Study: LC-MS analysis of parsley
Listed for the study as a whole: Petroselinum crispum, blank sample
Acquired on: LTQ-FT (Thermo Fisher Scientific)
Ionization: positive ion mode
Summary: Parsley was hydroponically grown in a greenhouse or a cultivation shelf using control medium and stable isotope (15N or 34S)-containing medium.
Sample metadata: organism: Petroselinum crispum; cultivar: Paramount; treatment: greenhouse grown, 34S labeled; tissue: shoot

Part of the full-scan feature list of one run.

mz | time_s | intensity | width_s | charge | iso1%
738.2251 | 2936 | 3.4e4 | 15 | - | -
811.2354 | 2936 | 3.4e4 | 17 | - | -
425.0935 | 2940 | 2.4e4 | 17 | - | -
417.1757 | 2943 | 1.8e5 | 17 | 1 | 18
463.1239 | 2943 | 1.8e5 | 20 | - | -
399.1654 | 2943 | 1.1e5 | 24 | - | -
249.0603 | 2943 | 1.6e4 | 42 | - | -
462.2333 | 2945 | 1.3e5 | 26 | - | -
291.1340 | 2945 | 5.3e4 | 20 | - | -
492.2446 | 2945 | 4.3e4 | 23 | - | -
644.3523 | 2949 | 1.0e5 | 16 | 1 | 33
673.3250 | 2949 | 5.3e4 | 16 | - | -
289.2375 | 2949 | 4.3e4 | 19 | - | -
198.1853 | 2949 | 1.7e4 | 102 | - | -
680.4234 | 2952 | 9.4e4 | 19 | 1 | 66
564.3400 | 2952 | 5.2e4 | 19 | - | -
518.2248 | 2955 | 9.9e4 | 13 | - | -
549.1253 | 2958 | 4.1e4 | 18 | - | -
136.2369 | 2958 | 3.5e4 | 39 | - | -
682.0514 | 2962 | 4.3e4 | 46 | - | -
680.9126 | 2962 | 4.1e4 | 42 | - | -
523.3476 | 2966 | 1.3e5 | 22 | - | -
466.2658 | 2966 | 7.3e4 | 25 | - | -
700.2079 | 2966 | 6.6e4 | 32 | - | -
565.1210 | 2966 | 3.8e4 | 19 | - | -
540.3746 | 2966 | 2.9e4 | 12 | - | -
1366.3191 | 2966 | 2.0e4 | 19 | - | -
474.1986 | 2970 | 1.1e5 | 16 | - | -
464.2492 | 2970 | 1.0e5 | 20 | - | -
467.0951 | 2970 | 5.8e4 | 19 | - | -
451.1215 | 2970 | 3.9e4 | 20 | - | -
488.1775 | 2974 | 5.6e4 | 20 | - | -
642.2182 | 2974 | 5.4e4 | 20 | - | -
723.1792 | 2974 | 2.2e4 | 16 | - | -
1333.3289 | 2978 | 6.1e4 | 33 | - | -
538.3589 | 2978 | 4.6e4 | 24 | - | -
661.3842 | 2982 | 1.5e5 | 16 | - | -
436.2179 | 2986 | 5.0e4 | 22 | - | -
608.3689 | 2986 | 4.8e4 | 26 | - | -
596.2555 | 2986 | 3.5e4 | 26 | - | -
1417.3219 | 2990 | 1.6e5 | 17 | 1 | 71
677.2821 | 2990 | 1.1e5 | 22 | 1 | 40
1387.3072 | 2995 | 1.2e5 | 28 | 1 | 62
607.1647 | 2995 | 1.1e5 | 24 | - | -
425.0926 | 2995 | 5.0e4 | 40 | - | -
484.2752 | 2995 | 3.3e4 | 28 | - | -
738.0268 | 2995 | 2.8e4 | 23 | - | -
736.9512 | 2995 | 2.0e4 | 23 | - | -
651.3101 | 2995 | 1.7e4 | 51 | - | -
440.2489 | 2999 | 9.2e4 | 14 | - | -
530.1873 | 2999 | 8.5e4 | 24 | - | -
584.2551 | 2999 | 6.0e4 | 18 | - | -
995.3060 | 2999 | 5.0e4 | 20 | - | -
513.1607 | 2999 | 4.4e4 | 18 | - | -
504.2800 | 2999 | 3.7e4 | 20 | - | -
1099.4176 | 2999 | 3.4e4 | 24 | - | -
545.2019 | 3004 | 1.0e5 | 20 | - | -
510.2550 | 3004 | 5.9e4 | 44 | - | -
654.2985 | 3004 | 5.4e4 | 23 | - | -
476.2489 | 3004 | 5.3e4 | 18 | - | -
472.1459 | 3004 | 4.8e4 | 19 | - | -
483.1340 | 3004 | 4.0e4 | 19 | - | -
435.1296 | 3004 | 3.6e4 | 15 | - | -
361.7211 | 3009 | 1.1e5 | 19 | - | -
353.2079 | 3009 | 6.3e4 | 19 | - | -
1301.3026 | 3009 | 6.3e4 | 40 | - | -
705.4112 | 3009 | 4.5e4 | 19 | - | -
484.2176 | 3009 | 4.2e4 | 19 | - | -
565.1552 | 3014 | 6.1e4 | 56 | 1 | 33
504.3385 | 3014 | 5.6e4 | 21 | - | -
609.3476 | 3014 | 5.1e4 | 26 | 1 | 27
295.1031 | 3014 | 4.1e4 | 39 | - | -
549.2907 | 3014 | 3.0e4 | 22 | - | -
626.3796 | 3014 | 2.5e4 | 25 | - | -
449.2383 | 3018 | 1.6e5 | 21 | 1 | 28
486.2551 | 3018 | 1.1e5 | 16 | - | -
317.1959 | 3018 | 9.0e4 | 21 | - | -
464.2493 | 3018 | 8.6e4 | 16 | - | -
538.3586 | 3018 | 5.9e4 | 26 | - | -
535.1098 | 3018 | 4.6e4 | 34 | - | -
398.2386 | 3018 | 3.9e4 | 21 | - | -
652.3937 | 3018 | 3.5e4 | 21 | - | -
339.0922 | 3018 | 2.7e4 | 30 | - | -
620.2583 | 3018 | 2.4e4 | 21 | - | -
462.2335 | 3021 | 1.9e5 | 21 | 1 | 24
521.3328 | 3021 | 6.1e4 | 26 | - | -
474.1603 | 3021 | 5.1e4 | 15 | - | -
537.2933 | 3021 | 2.3e4 | 21 | - | -
649.2470 | 3021 | 2.0e4 | 39 | - | -
313.1636 | 3021 | 1.7e4 | 15 | - | -
607.1657 | 3025 | 8.6e4 | 16 | - | -
553.1546 | 3025 | 6.8e4 | 16 | - | -
683.3846 | 3025 | 5.6e4 | 27 | - | -
617.1842 | 3025 | 3.2e4 | 16 | - | -
700.4121 | 3025 | 2.4e4 | 44 | - | -
772.4331 | 3029 | 2.1e4 | 16 | - | -
755.4049 | 3029 | 2.1e4 | 64 | - | -
1169.2658 | 3034 | 1.5e5 | 29 | 1 | 59
383.7343 | 3034 | 9.5e4 | 16 | - | -
401.2529 | 3034 | 9.5e4 | 16 | 2 | 54
483.1867 | 3034 | 7.1e4 | 20 | - | -
425.0926 | 3034 | 6.0e4 | 46 | - | -
375.2210 | 3034 | 4.9e4 | 16 | - | -
614.0607 | 3034 | 2.9e4 | 29 | - | -
436.2178 | 3038 | 9.3e4 | 24 | - | -
500.2114 | 3038 | 5.4e4 | 15 | - | -
440.2491 | 3038 | 5.4e4 | 20 | - | -
271.0602 | 3038 | 3.9e4 | 29 | - | -
1285.2736 | 3041 | 6.7e4 | 29 | 1 | 73
518.8892 | 3041 | 1.6e4 | 15 | - | -
519.2680 | 3041 | 1.6e4 | 24 | - | -
459.2224 | 3045 | 9.3e4 | 21 | 1 | 26
476.2477 | 3045 | 2.6e4 | 21 | - | -
454.2648 | 3045 | 2.4e4 | 17 | - | -
559.1449 | 3049 | 6.8e4 | 26 | - | -
594.1828 | 3049 | 6.4e4 | 17 | - | -
395.0977 | 3049 | 3.5e4 | 22 | - | -
572.2555 | 3054 | 1.3e5 | 23 | 1 | 26
548.3641 | 3054 | 9.2e4 | 19 | - | -
534.2180 | 3054 | 5.3e4 | 19 | - | -
520.2009 | 3054 | 2.4e4 | 22 | - | -
654.1658 | 3054 | 1.9e4 | 100 | - | -
711.1930 | 3059 | 1.9e5 | 19 | - | -
423.2664 | 3059 | 1.1e5 | 19 | - | -
828.4986 | 3059 | 1.1e5 | 19 | - | -
476.1759 | 3059 | 9.3e4 | 23 | - | -
405.7476 | 3059 | 6.9e4 | 19 | - | -
474.1621 | 3059 | 4.1e4 | 19 | - | -
200.1281 | 3059 | 2.0e4 | 23 | - | -
537.2125 | 3059 | 1.7e4 | 39 | - | -
462.2332 | 3063 | 1.6e5 | 25 | 1 | 20
464.2493 | 3063 | 6.1e4 | 18 | - | -
626.3788 | 3063 | 2.2e4 | 20 | - | -
823.2254 | 3063 | 1.9e4 | 23 | - | -
504.3423 | 3063 | 1.5e4 | 27 | - | -
402.1757 | 3067 | 2.3e4 | 16 | - | -
410.2002 | 3067 | 2.2e4 | 16 | - | -
445.1692 | 3067 | 1.7e4 | 16 | - | -
525.1973 | 3072 | 9.4e4 | 16 | - | -
1285.2970 | 3072 | 3.9e4 | 16 | - | -
654.2963 | 3075 | 1.5e5 | 24 | 1 | 33
1199.2726 | 3075 | 8.1e4 | 53 | 1 | 58
483.1351 | 3075 | 6.5e4 | 20 | - | -
454.2644 | 3075 | 5.1e4 | 20 | - | -
501.1444 | 3075 | 3.5e4 | 16 | - | -
696.2145 | 3079 | 1.6e5 | 25 | 1 | 35
445.2794 | 3079 | 6.0e4 | 16 | - | -
763.2447 | 3079 | 5.1e4 | 39 | - | -
624.3593 | 3079 | 2.6e4 | 16 | - | -
607.3323 | 3079 | 1.7e4 | 39 | - | -
693.2794 | 3083 | 5.3e4 | 21 | - | -
653.3372 | 3083 | 3.4e4 | 18 | - | -
818.2134 | 3087 | 1.9e5 | 22 | 1 | 39
592.3906 | 3087 | 1.2e5 | 22 | - | -
596.2543 | 3087 | 9.6e4 | 23 | - | -
693.1665 | 3087 | 7.6e4 | 22 | - | -
997.3199 | 3087 | 2.4e4 | 19 | - | -
199.1330 | 3087 | 1.7e4 | 19 | - | -
442.2647 | 3093 | 7.7e4 | 19 | - | -
1099.2511 | 3093 | 6.8e4 | 35 | - | -
468.2128 | 3093 | 5.5e4 | 19 | - | -
1023.2758 | 3093 | 3.6e4 | 45 | - | -
769.3839 | 3093 | 2.1e4 | 41 | - | -
875.3206 | 3093 | 1.8e4 | 28 | - | -
786.4079 | 3097 | 1.7e4 | 24 | - | -
593.2084 | 3102 | 1.7e5 | 20 | 1 | 28
779.2044 | 3102 | 1.6e5 | 20 | 1 | 44
575.1966 | 3102 | 5.8e4 | 20 | - | -
771.1784 | 3102 | 4.4e4 | 19 | - | -
557.1871 | 3102 | 4.2e4 | 20 | - | -
571.1325 | 3102 | 3.4e4 | 45 | - | -
851.2588 | 3107 | 6.1e4 | 19 | - | -
995.3007 | 3107 | 4.9e4 | 38 | - | -
807.3476 | 3107 | 3.6e4 | 19 | - | -
443.1547 | 3112 | 1.4e5 | 19 | 1 | 18
425.1443 | 3112 | 1.2e5 | 19 | 1 | 21
588.2749 | 3112 | 4.1e4 | 18 | - | -
407.1337 | 3112 | 4.1e4 | 14 | - | -
649.2488 | 3112 | 3.3e4 | 19 | 1 | 37
481.1070 | 3112 | 3.2e4 | 14 | - | -
465.1382 | 3112 | 2.6e4 | 19 | - | -
486.2900 | 3112 | 2.5e4 | 23 | - | -
586.2800 | 3112 | 2.0e4 | 28 | - | -
488.2132 | 3112 | 1.8e4 | 19 | - | -
356.1696 | 3112 | 1.8e4 | 18 | - | -
476.1760 | 3116 | 1.5e5 | 18 | 1 | 23
636.4164 | 3116 | 1.1e5 | 22 | 1 | 36
618.2384 | 3116 | 6.5e4 | 23 | - | -
723.1750 | 3116 | 3.1e4 | 22 | - | -
447.1875 | 3116 | 2.1e4 | 18 | - | -
847.2273 | 3116 | 1.9e4 | 22 | - | -
767.2120 | 3121 | 2.5e4 | 22 | - | -
695.2933 | 3125 | 3.7e4 | 22 | - | -
693.2805 | 3125 | 3.7e4 | 26 | 1 | 38
625.1791 | 3125 | 2.8e4 | 17 | - | -
1259.4620 | 3125 | 2.4e4 | 36 | - | -
560.3642 | 3125 | 2.3e4 | 18 | - | -
787.2059 | 3125 | 2.0e4 | 36 | - | -
631.2020 | 3129 | 1.5e5 | 22 | 1 | 29
666.2386 | 3129 | 5.3e4 | 17 | - | -
